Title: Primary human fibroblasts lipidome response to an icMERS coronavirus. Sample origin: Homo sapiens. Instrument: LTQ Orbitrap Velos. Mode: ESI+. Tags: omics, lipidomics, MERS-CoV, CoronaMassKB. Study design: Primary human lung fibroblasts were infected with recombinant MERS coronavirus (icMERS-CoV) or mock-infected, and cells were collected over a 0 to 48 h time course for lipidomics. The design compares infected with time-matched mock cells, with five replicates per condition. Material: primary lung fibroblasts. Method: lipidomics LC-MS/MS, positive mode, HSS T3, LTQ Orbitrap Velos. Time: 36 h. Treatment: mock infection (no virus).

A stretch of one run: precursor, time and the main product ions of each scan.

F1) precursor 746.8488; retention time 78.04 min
184.0738 -- 21
746.8483 -- 100

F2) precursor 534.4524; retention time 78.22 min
238.1486 -- 10
394.4159 -- 11
433.3514 -- 12
439.3000 -- 16
474.3381 -- 42
475.2834 -- 22
476.5095 -- 39
516.4682 -- 100
517.4515 -- 36
525.9551 -- 24

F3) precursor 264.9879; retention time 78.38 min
132.1386 -- 3
133.1423 -- 2
139.9974 -- 1
207.0030 -- 4
221.9932 -- 11
222.9774 -- 100
223.9787 -- 70
224.9794 -- 33
247.9722 -- 3
264.9874 -- 71

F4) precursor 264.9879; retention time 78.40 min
132.0927 -- 64
133.0795 -- 100
134.1264 -- 10
173.1884 -- 10
205.1518 -- 14
206.0710 -- 9
207.0596 -- 28
229.2376 -- 9
247.2328 -- 78
248.1131 -- 8

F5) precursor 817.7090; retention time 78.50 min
183.9447 -- 100
184.9533 -- 24
186.0415 -- 7
676.8820 -- 2
757.8401 -- 2
758.5415 -- 2
759.6196 -- 1
799.7191 -- 24
800.6132 -- 2

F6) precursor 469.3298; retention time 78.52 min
329.2363 -- 34
409.1879 -- 49
411.2345 -- 28
430.5057 -- 100
439.3325 -- 93
440.1087 -- 49
451.3453 -- 91
452.4516 -- 91
460.2846 -- 35
460.9743 -- 26

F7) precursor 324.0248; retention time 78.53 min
222.9773 -- 19
264.0037 -- 44
264.9878 -- 100
282.9986 -- 1

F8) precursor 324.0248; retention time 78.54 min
225.1081 -- 14
264.0557 -- 100
264.9395 -- 61
266.0572 -- 17
268.1990 -- 16
281.2165 -- 15
288.1558 -- 18
305.2216 -- 37
306.2772 -- 83
307.2026 -- 50

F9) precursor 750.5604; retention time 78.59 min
183.9631 -- 61
185.0378 -- 23
364.3106 -- 56
387.3350 -- 45
390.3261 -- 100
392.3586 -- 17
626.6407 -- 85
714.6678 -- 18
732.6233 -- 91
733.8177 -- 19

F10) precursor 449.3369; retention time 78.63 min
99.0755 -- 19
141.0729 -- 59
142.1083 -- 37
289.3409 -- 26
290.1757 -- 45
291.1261 -- 72
308.2469 -- 29
389.1445 -- 54
391.1130 -- 46
431.4046 -- 100

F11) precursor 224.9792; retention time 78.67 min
123.1488 -- 8
165.0383 -- 18
169.1946 -- 6
178.9996 -- 100
181.1133 -- 7
183.0853 -- 16
183.9591 -- 23
189.2353 -- 14
197.0280 -- 12
207.2071 -- 62

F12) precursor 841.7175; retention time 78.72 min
184.0148 -- 100
585.7070 -- 4
753.9221 -- 2
756.8000 -- 4
764.7127 -- 3
781.6168 -- 7
782.6525 -- 23
783.8213 -- 4
823.8112 -- 38
832.9012 -- 2

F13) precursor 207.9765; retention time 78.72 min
95.0530 -- 1
139.0917 -- 1
143.1854 -- 1
148.1136 -- 1
166.0858 -- 2
190.1227 -- 1
190.1597 -- 2
207.9767 -- 100

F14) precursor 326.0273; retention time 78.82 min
251.2428 -- 10
252.1887 -- 13
265.9321 -- 100
267.0652 -- 53
280.2299 -- 6
285.0826 -- 6
290.1871 -- 7
307.2679 -- 15
308.2493 -- 53
309.1049 -- 17

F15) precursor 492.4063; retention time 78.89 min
123.0375 -- 6
292.2302 -- 7
373.2994 -- 9
407.3857 -- 5
433.0611 -- 20
434.2623 -- 23
447.3352 -- 100
449.2569 -- 5
474.5761 -- 54
475.5720 -- 34

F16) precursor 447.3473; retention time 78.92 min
83.0739 -- 2
85.1077 -- 22
99.0332 -- 15
141.0469 -- 73
149.0115 -- 5
167.0426 -- 2
289.1117 -- 100
307.2134 -- 35
387.3494 -- 2
431.0680 -- 3

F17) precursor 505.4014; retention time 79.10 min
417.4572 -- 10
445.4742 -- 20
447.3290 -- 25
461.4768 -- 12
469.4780 -- 10
486.9240 -- 13
487.5962 -- 100
488.5027 -- 25
496.0176 -- 10
496.9691 -- 24

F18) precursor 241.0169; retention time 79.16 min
167.1172 -- 3
179.9927 -- 3
181.0081 -- 78
181.9729 -- 100
183.0258 -- 12
195.2144 -- 8
197.2024 -- 3
199.1309 -- 14
200.0850 -- 5
223.1741 -- 47

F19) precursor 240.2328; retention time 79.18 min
169.1337 -- 9
180.1252 -- 24
181.0736 -- 100
181.9788 -- 76
182.9959 -- 12
194.2126 -- 10
196.1574 -- 12
199.1189 -- 10
222.2194 -- 41
223.2665 -- 36

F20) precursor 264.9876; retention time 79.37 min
133.1419 -- 2
139.9983 -- 2
181.0249 -- 2
207.0037 -- 5
221.9934 -- 9
222.9775 -- 100
223.9787 -- 67
224.9795 -- 30
247.9732 -- 4
264.9876 -- 68

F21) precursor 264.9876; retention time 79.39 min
132.1249 -- 82
133.1427 -- 96
134.0828 -- 16
163.1370 -- 15
181.0472 -- 15
207.0157 -- 15
219.2097 -- 13
223.1773 -- 12
229.2156 -- 12
247.2056 -- 100

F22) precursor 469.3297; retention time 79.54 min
329.3047 -- 65
330.2538 -- 15
339.3351 -- 13
385.3528 -- 14
409.3326 -- 39
410.4245 -- 22
433.4648 -- 15
451.5427 -- 100
452.4349 -- 84
460.6808 -- 32

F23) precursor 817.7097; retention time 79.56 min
184.0021 -- 100
185.0644 -- 20
185.9630 -- 7
676.7244 -- 1
758.0186 -- 1
758.6970 -- 3
759.7065 -- 1
781.3919 -- 1
799.8009 -- 27
800.6730 -- 2

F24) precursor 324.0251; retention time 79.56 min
222.9773 -- 30
264.0037 -- 40
264.9879 -- 100

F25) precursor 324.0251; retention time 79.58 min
208.0214 -- 16
210.2650 -- 9
238.1965 -- 10
263.2124 -- 10
264.0227 -- 87
264.9916 -- 83
266.0825 -- 33
296.2552 -- 9
306.2538 -- 100
307.2147 -- 48

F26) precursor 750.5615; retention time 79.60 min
184.0016 -- 69
361.2896 -- 13
364.2950 -- 64
387.3325 -- 18
390.4364 -- 61
609.6902 -- 16
626.6577 -- 100
634.1481 -- 12
715.3657 -- 16
732.6211 -- 48

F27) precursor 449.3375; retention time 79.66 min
99.1195 -- 19
141.0994 -- 43
142.1028 -- 52
289.1347 -- 20
290.0717 -- 47
291.2358 -- 86
308.2911 -- 20
389.2989 -- 46
391.2746 -- 46
431.3939 -- 100

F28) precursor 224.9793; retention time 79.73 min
137.0833 -- 7
165.0997 -- 13
167.0833 -- 9
179.0838 -- 100
181.2227 -- 13
183.0639 -- 17
184.0536 -- 24
189.2448 -- 8
207.1474 -- 40
208.1925 -- 10

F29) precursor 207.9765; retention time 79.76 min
111.8462 -- 1
125.9879 -- 1
134.0437 -- 1
137.9259 -- 1
166.0872 -- 2
190.1603 -- 2
207.9768 -- 100

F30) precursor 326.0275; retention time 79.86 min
183.1358 -- 6
194.1473 -- 5
266.1083 -- 100
267.0826 -- 33
280.2578 -- 9
284.1712 -- 13
291.2838 -- 5
298.1584 -- 7
308.3182 -- 42
309.3274 -- 25

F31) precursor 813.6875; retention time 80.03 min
184.0052 -- 100
184.9011 -- 2
728.6370 -- 2
736.7453 -- 2
753.6919 -- 2
754.6780 -- 5
755.6703 -- 3
771.7971 -- 1
795.7515 -- 29
796.6359 -- 1

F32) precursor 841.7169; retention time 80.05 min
184.0164 -- 100
473.7294 -- 3
658.7923 -- 5
756.7604 -- 21
781.7511 -- 8
782.7599 -- 26
783.7211 -- 12
794.7892 -- 8
823.8441 -- 45
824.5834 -- 4

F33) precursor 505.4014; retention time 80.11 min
267.3150 -- 8
360.2064 -- 8
442.1909 -- 6
445.2018 -- 8
446.2056 -- 12
447.3810 -- 25
470.5620 -- 8
487.3748 -- 100
488.3137 -- 19
496.9458 -- 33

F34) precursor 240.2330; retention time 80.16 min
86.1107 -- 11
100.0972 -- 14
180.0786 -- 46
181.0144 -- 83
181.9724 -- 100
197.0712 -- 10
199.0561 -- 9
212.2462 -- 8
222.2638 -- 38
223.1224 -- 18

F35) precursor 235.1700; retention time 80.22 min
118.0270 -- 100
118.9899 -- 2
121.0264 -- 1
123.1663 -- 1
141.0355 -- 2
173.0873 -- 1
175.2008 -- 5
179.1518 -- 6
193.0547 -- 13
207.1293 -- 2

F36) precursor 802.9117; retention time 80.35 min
184.0738 -- 11
185.0775 -- 1
802.9109 -- 100

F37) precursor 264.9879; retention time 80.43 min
132.1386 -- 2
133.1425 -- 2
181.0246 -- 2
207.0037 -- 5
221.9932 -- 9
222.9774 -- 100
223.9787 -- 65
224.9794 -- 29
247.9729 -- 3
264.9876 -- 69

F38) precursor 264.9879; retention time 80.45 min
132.0768 -- 76
133.0203 -- 61
134.1069 -- 11
165.1788 -- 11
181.0032 -- 8
205.0888 -- 15
207.0568 -- 11
223.1331 -- 15
246.2065 -- 7
247.1680 -- 100

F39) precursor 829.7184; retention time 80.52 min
184.0151 -- 100
573.6146 -- 6
574.7358 -- 3
767.6636 -- 4
769.6637 -- 7
770.8819 -- 3
771.7400 -- 6
811.8817 -- 43
812.7260 -- 3
820.2733 -- 2

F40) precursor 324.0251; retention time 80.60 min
222.9774 -- 28
264.0039 -- 42
264.9880 -- 100
282.9980 -- 2

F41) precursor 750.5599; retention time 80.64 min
184.0281 -- 74
185.0486 -- 23
364.2934 -- 69
387.3822 -- 30
390.3538 -- 42
392.4505 -- 22
626.6938 -- 100
663.6217 -- 24
732.2886 -- 35
732.9027 -- 61

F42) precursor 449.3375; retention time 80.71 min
98.9857 -- 14
141.1557 -- 39
142.1285 -- 34
289.2133 -- 20
290.2512 -- 30
291.1875 -- 54
309.2326 -- 22
389.2945 -- 18
391.1378 -- 42
431.3791 -- 100

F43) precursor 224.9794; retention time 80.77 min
94.9959 -- 9
137.1255 -- 16
161.1092 -- 10
165.0004 -- 32
179.0789 -- 100
181.1064 -- 11
183.2029 -- 20
184.0005 -- 44
197.1179 -- 26
206.2645 -- 13

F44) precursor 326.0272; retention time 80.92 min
238.2381 -- 6
263.2025 -- 9
265.1396 -- 6
266.0297 -- 100
267.0816 -- 42
268.2061 -- 13
284.2360 -- 9
298.3239 -- 5
308.2891 -- 48
309.2700 -- 18

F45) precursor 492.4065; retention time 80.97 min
270.3234 -- 16
405.3279 -- 9
406.8954 -- 19
432.9227 -- 23
434.3163 -- 23
435.2148 -- 7
447.3516 -- 100
474.3964 -- 82
475.3717 -- 32
483.9610 -- 14

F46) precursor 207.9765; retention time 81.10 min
166.0860 -- 2
166.1593 -- 1
190.1245 -- 2
190.1582 -- 2
207.9768 -- 100

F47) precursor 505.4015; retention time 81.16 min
305.1872 -- 10
428.3654 -- 16
445.2889 -- 23
447.3936 -- 38
463.4341 -- 9
469.3756 -- 17
483.0963 -- 9
487.5189 -- 100
488.3857 -- 31
497.1378 -- 24

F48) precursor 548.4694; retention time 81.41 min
305.1774 -- 14
463.2699 -- 17
464.2023 -- 9
474.5129 -- 14
475.4668 -- 100
489.2361 -- 37
490.4483 -- 11
530.5319 -- 62
531.4391 -- 74
540.1118 -- 47

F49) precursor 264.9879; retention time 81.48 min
132.1390 -- 1
181.0240 -- 1
205.9751 -- 1
207.0036 -- 4
221.9934 -- 9
222.9773 -- 100
223.9786 -- 69
224.9794 -- 28
247.9719 -- 3
264.9875 -- 69

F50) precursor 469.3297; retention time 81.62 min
171.0426 -- 12
329.1988 -- 100
409.3064 -- 46
410.2297 -- 43
411.3610 -- 21
426.7548 -- 13
440.4081 -- 14
451.3542 -- 84
452.4681 -- 72
460.4427 -- 25

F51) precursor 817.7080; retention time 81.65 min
184.0121 -- 100
185.0601 -- 20
186.0954 -- 6
677.0127 -- 1
705.8605 -- 1
757.7557 -- 2
758.7275 -- 3
774.9159 -- 2
799.8293 -- 21
800.8809 -- 3

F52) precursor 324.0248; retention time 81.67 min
179.1441 -- 14
263.1522 -- 17
264.1188 -- 50
265.0303 -- 46
266.0919 -- 12
282.2599 -- 9
292.1354 -- 9
305.3074 -- 56
306.2543 -- 100
307.3708 -- 19

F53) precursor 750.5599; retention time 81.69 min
184.1105 -- 87
185.0579 -- 21
186.0986 -- 30
269.2756 -- 11
364.4035 -- 35
390.4575 -- 54
626.7877 -- 100
690.6342 -- 23
732.7684 -- 83
733.8542 -- 22

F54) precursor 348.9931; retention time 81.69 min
148.0132 -- 51
194.7929 -- 47
199.0224 -- 41
206.0372 -- 49
222.9758 -- 64
288.9834 -- 100
313.1908 -- 48

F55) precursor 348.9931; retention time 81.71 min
123.1279 -- 11
149.0786 -- 16
151.1988 -- 24
179.1432 -- 21
195.1244 -- 13
232.2123 -- 10
290.1075 -- 11
308.0224 -- 12
330.4083 -- 10
331.3683 -- 100

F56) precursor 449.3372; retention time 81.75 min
141.0696 -- 37
142.1253 -- 33
290.2238 -- 46
291.2049 -- 61
308.3277 -- 24
309.2435 -- 36
389.3484 -- 22
391.2939 -- 34
413.4165 -- 16
431.5013 -- 100

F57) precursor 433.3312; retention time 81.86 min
127.1705 -- 63
141.1085 -- 80
275.0358 -- 81
289.2008 -- 100
307.2917 -- 37
321.0112 -- 53
373.1359 -- 33
375.3128 -- 34
415.4095 -- 52
416.4511 -- 55

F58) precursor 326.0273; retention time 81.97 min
182.1122 -- 7
183.1356 -- 5
238.2457 -- 6
265.9812 -- 100
267.0810 -- 41
268.1095 -- 11
284.0720 -- 5
290.2414 -- 6
308.1831 -- 37
309.2299 -- 14

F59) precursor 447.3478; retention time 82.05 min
83.0102 -- 2
85.1161 -- 26
99.0850 -- 20
141.0087 -- 89
148.8875 -- 8
287.1640 -- 2
289.1115 -- 100
307.1255 -- 40
429.2334 -- 4
431.1287 -- 4

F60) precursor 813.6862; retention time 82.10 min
184.0152 -- 100
553.6029 -- 1
630.7280 -- 1
689.8054 -- 2
728.4274 -- 1
753.7998 -- 6
754.8075 -- 11
756.8505 -- 2
795.7389 -- 30
796.8102 -- 4
